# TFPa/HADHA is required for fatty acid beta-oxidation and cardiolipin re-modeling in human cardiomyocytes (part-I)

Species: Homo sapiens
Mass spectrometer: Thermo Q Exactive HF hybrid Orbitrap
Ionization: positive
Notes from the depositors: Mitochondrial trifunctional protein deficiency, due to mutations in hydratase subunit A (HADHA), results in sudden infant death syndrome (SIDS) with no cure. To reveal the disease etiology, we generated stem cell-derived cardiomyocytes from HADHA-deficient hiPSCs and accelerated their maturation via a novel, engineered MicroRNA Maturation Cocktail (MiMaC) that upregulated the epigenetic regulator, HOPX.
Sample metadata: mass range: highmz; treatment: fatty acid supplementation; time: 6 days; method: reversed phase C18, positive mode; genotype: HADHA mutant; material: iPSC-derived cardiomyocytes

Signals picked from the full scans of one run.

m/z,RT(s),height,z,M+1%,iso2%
1461.912,530,1.5e5,-,-,-
1550.373,530,7.4e4,-,-,-
1552.880,530,7.2e4,1,95,70
1528.913,530,6.0e4,-,-,-
1560.873,530,5.0e4,2,226,-
1512.407,530,4.7e4,-,-,-
1538.371,530,4.3e4,2,106,-
1669.793,530,4.3e4,-,-,-
1580.358,530,4.3e4,-,-,-
1621.338,530,4.2e4,-,-,-
1693.789,530,3.9e4,-,-,-
1626.809,530,3.7e4,-,-,-
1582.849,530,3.4e4,-,-,-
1609.340,530,3.2e4,-,-,-
1503.422,531,3.8e5,2,93,-
1480.934,531,3.5e5,2,149,-
1531.897,531,1.5e5,2,103,-
1489.419,531,1.3e5,-,-,-
1632.842,531,1.2e5,1,123,75
1519.936,531,9.3e4,-,-,-
1528.425,531,9.0e4,-,-,-
1593.865,531,8.3e4,1,76,62
1658.854,531,8.2e4,-,-,-
1529.394,531,8.2e4,-,-,-
1569.868,531,7.7e4,1,81,82
1589.855,531,6.9e4,1,132,109
1425.063,531,6.8e4,-,-,-
1559.372,531,6.6e4,1,60,-
1691.796,531,6.4e4,-,-,-
1590.354,531,5.7e4,2,161,-
1629.822,531,5.5e4,-,-,-
1604.854,531,5.5e4,-,-,-
1603.352,531,5.3e4,1,116,-
1508.391,531,5.0e4,1,86,-
1446.155,531,5.0e4,-,-,-
1526.083,531,4.8e4,1,58,-
1541.396,531,4.4e4,-,-,-
1997.550,531,3.8e4,-,-,-
1470.440,531,9.9e4,1,69,-
1500.902,531,9.1e4,-,-,-
1478.417,531,7.3e4,-,-,-
1530.888,531,4.7e4,-,-,-
1571.367,531,4.2e4,2,152,-
1520.033,531,7.2e4,-,-,-
1513.073,531,5.2e4,-,-,-
1428.975,532,8.6e4,-,-,-
1600.888,532,6.9e4,-,-,-
1501.000,533,2.7e5,-,-,-
1469.110,533,2.5e5,-,-,-
1786.222,533,2.4e5,1,88,-
1450.251,533,2.2e5,1,83,-
1467.280,533,2.1e5,-,-,-
1432.969,533,1.9e5,1,60,-
1543.036,533,7.4e4,-,-,-
1472.173,533,3.4e5,1,95,45
1552.104,533,3.1e5,1,62,-
1513.415,533,3.0e5,-,-,-
1474.064,533,2.1e5,-,-,-
1511.914,533,1.9e5,-,-,-
1523.067,533,1.5e5,1,112,-
1571.053,533,8.9e4,1,80,-
1453.888,533,6.8e4,-,-,-
1298.895,533,5.0e4,-,-,-
1509.044,534,2.2e5,1,67,-
1482.945,534,2.0e5,1,114,-
1524.887,534,4.5e4,-,-,-
1540.090,534,1.2e5,-,-,-
1520.399,534,1.0e5,1,150,-
1551.096,535,3.0e5,-,-,-
1467.790,535,2.4e5,-,-,-
1431.967,535,2.1e5,-,-,-
1471.785,535,1.8e5,1,91,-
1510.406,535,1.3e5,1,101,-
1502.922,535,3.3e5,-,-,-
1483.449,535,3.0e5,1,67,-
1449.765,535,2.9e5,-,-,-
1471.742,535,2.8e5,1,74,-
1512.914,535,2.2e5,1,121,-
1542.397,535,1.4e5,2,139,-
1499.417,535,1.0e5,-,-,-
1488.426,535,9.8e4,-,-,-
1491.433,535,2.8e5,-,-,-
1521.891,535,1.2e5,2,95,-
1570.877,535,1.2e5,1,140,-
1484.953,535,1.0e5,-,-,-
1523.409,536,9.8e4,1,104,-
1428.987,536,9.0e4,-,-,-
1514.421,536,2.4e5,-,-,-
1576.889,536,2.4e5,-,-,-
1544.899,536,2.2e5,2,144,-
1411.962,536,1.2e5,-,-,-
1501.411,536,1.0e5,2,194,-
1572.381,536,9.2e4,-,-,-
1580.374,536,8.0e4,-,-,-
1502.425,537,2.5e5,-,-,-
1543.395,537,1.4e5,-,-,-
1553.896,537,1.2e5,-,-,-
1552.390,537,6.4e4,2,116,-
1562.874,537,6.4e4,1,129,-
1564.390,537,6.3e4,1,92,-
